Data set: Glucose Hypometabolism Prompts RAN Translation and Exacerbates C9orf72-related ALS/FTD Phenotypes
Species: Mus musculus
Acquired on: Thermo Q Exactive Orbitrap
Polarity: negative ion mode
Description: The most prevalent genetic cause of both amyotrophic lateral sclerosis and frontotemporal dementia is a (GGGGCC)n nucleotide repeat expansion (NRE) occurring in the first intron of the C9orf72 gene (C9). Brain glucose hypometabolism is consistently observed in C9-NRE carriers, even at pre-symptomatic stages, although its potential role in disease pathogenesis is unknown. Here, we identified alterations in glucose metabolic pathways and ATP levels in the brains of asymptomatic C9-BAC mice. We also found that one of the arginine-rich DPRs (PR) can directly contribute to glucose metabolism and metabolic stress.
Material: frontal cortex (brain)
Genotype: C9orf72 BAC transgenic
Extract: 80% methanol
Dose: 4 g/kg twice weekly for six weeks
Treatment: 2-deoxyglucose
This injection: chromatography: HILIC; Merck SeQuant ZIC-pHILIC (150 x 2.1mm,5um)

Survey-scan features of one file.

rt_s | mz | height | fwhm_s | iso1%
715 | 364.052 | 5.5e4 | 6 | -
716 | 201.025 | 9.2e4 | 21 | -
716 | 168.030 | 3.2e4 | 16 | -
717 | 473.046 | 3.1e5 | 8 | -
717 | 368.036 | 7.6e4 | 10 | -
717 | 153.019 | 6.0e4 | 38 | -
719 | 71.014 | 3.2e5 | 6 | -
719 | 384.046 | 1.5e5 | 10 | -
719 | 426.041 | 7.6e4 | 8 | -
719 | 127.040 | 7.5e4 | 42 | -
720 | 221.060 | 2.7e5 | 14 | -
720 | 487.061 | 2.1e5 | 10 | -
720 | 351.093 | 1.0e5 | 10 | -
721 | 253.050 | 1.3e5 | 8 | -
722 | 120.038 | 3.3e5 | 463 | -
722 | 196.023 | 2.2e5 | 19 | -
722 | 70.030 | 2.1e5 | 16 | -
722 | 440.056 | 1.6e5 | 11 | -
722 | 321.004 | 1.4e5 | 8 | -
722 | 315.059 | 7.2e4 | 11 | -
722 | 131.048 | 5.2e4 | 11 | -
723 | 272.008 | 1.9e5 | 5 | -
723 | 178.044 | 1.8e5 | 512 | -
723 | 567.062 | 7.2e4 | 12 | -
725 | 174.289 | 3.1e5 | 12 | -
725 | 122.025 | 2.6e5 | 19 | -
725 | 96.993 | 1.9e5 | 5 | -
725 | 110.025 | 1.8e5 | 191 | -
725 | 273.966 | 1.6e5 | 16 | -
725 | 140.035 | 1.4e5 | 11 | -
725 | 387.044 | 1.3e5 | 14 | -
726 | 115.023 | 3.2e5 | 14 | -
726 | 90.028 | 2.6e5 | 274 | -
726 | 272.017 | 6.5e4 | 17 | -
726 | 562.083 | 5.3e4 | 10 | -
727 | 174.002 | 1.4e5 | 19 | -
727 | 427.065 | 9.8e4 | 12 | -
728 | 190.015 | 3.5e5 | 35 | -
728 | 86.025 | 5.4e4 | 17 | -
729 | 154.015 | 3.0e5 | 34 | -
729 | 164.035 | 7.7e4 | 13 | -
730 | 114.936 | 1.5e5 | 258 | -
730 | 165.040 | 7.1e4 | 20 | -
732 | 384.078 | 1.4e5 | 12 | -
732 | 151.051 | 6.4e4 | 24 | -
733 | 613.140 | 1.5e5 | 10 | -
733 | 228.028 | 1.2e5 | 28 | -
733 | 258.038 | 1.0e5 | 11 | -
733 | 162.020 | 9.3e4 | 18 | -
733 | 221.025 | 9.1e4 | 13 | -
733 | 125.900 | 7.8e4 | 18 | -
733 | 231.098 | 7.5e4 | 10 | -
733 | 166.051 | 7.4e4 | 324 | -
734 | 122.025 | 2.4e5 | 15 | -
734 | 239.034 | 2.3e5 | 13 | -
734 | 623.052 | 1.4e5 | 8 | -
734 | 504.000 | 6.4e4 | 6 | -
734 | 232.979 | 5.7e4 | 13 | -
735 | 303.048 | 1.3e5 | 11 | -
735 | 201.026 | 8.4e4 | 12 | -
735 | 116.934 | 7.5e4 | 12 | -
735 | 117.055 | 6.1e4 | 7 | -
735 | 426.009 | 5.5e4 | 7 | -
735 | 256.236 | 4.0e4 | 5 | -
735 | 112.015 | 3.9e4 | 11 | -
735 | 89.002 | 3.7e4 | 11 | -
737 | 168.991 | 2.8e5 | 12 | -
737 | 125.900 | 9.6e4 | 27 | -
737 | 174.992 | 9.3e4 | 13 | -
737 | 124.004 | 7.6e4 | 321 | -
737 | 100.040 | 4.8e4 | 9 | -
737 | 253.086 | 4.7e4 | 7 | -
737 | 173.082 | 4.6e4 | 11 | -
737 | 872.084 | 4.3e4 | 6 | -
737 | 184.061 | 4.2e4 | 58 | -
737 | 99.045 | 3.9e4 | 11 | -
737 | 614.143 | 3.7e4 | 7 | -
737 | 165.030 | 3.7e4 | 7 | -
738 | 115.040 | 2.9e5 | 134 | -
738 | 112.004 | 1.2e5 | 202 | -
738 | 448.004 | 6.4e4 | 6 | -
738 | 260.089 | 5.5e4 | 9 | -
738 | 308.072 | 4.7e4 | 11 | -
738 | 132.982 | 4.6e4 | 9 | -
738 | 188.056 | 4.0e4 | 10 | -
738 | 139.051 | 3.9e4 | 23 | -
738 | 129.031 | 3.3e4 | 11 | -
738 | 142.996 | 2.6e4 | 9 | -
739 | 174.100 | 3.4e5 | 9 | -
739 | 366.067 | 2.1e5 | 19 | -
739 | 192.023 | 1.3e5 | 18 | -
739 | 522.087 | 1.1e5 | 6 | -
739 | 233.030 | 1.0e5 | 64 | -
739 | 155.035 | 4.7e4 | 16 | -
739 | 467.035 | 4.6e4 | 6 | -
739 | 127.897 | 3.9e4 | 9 | -
739 | 200.056 | 3.5e4 | 10 | -
739 | 159.102 | 3.4e4 | 55 | -
739 | 178.050 | 3.0e4 | 59 | -
739 | 255.075 | 2.9e4 | 10 | -
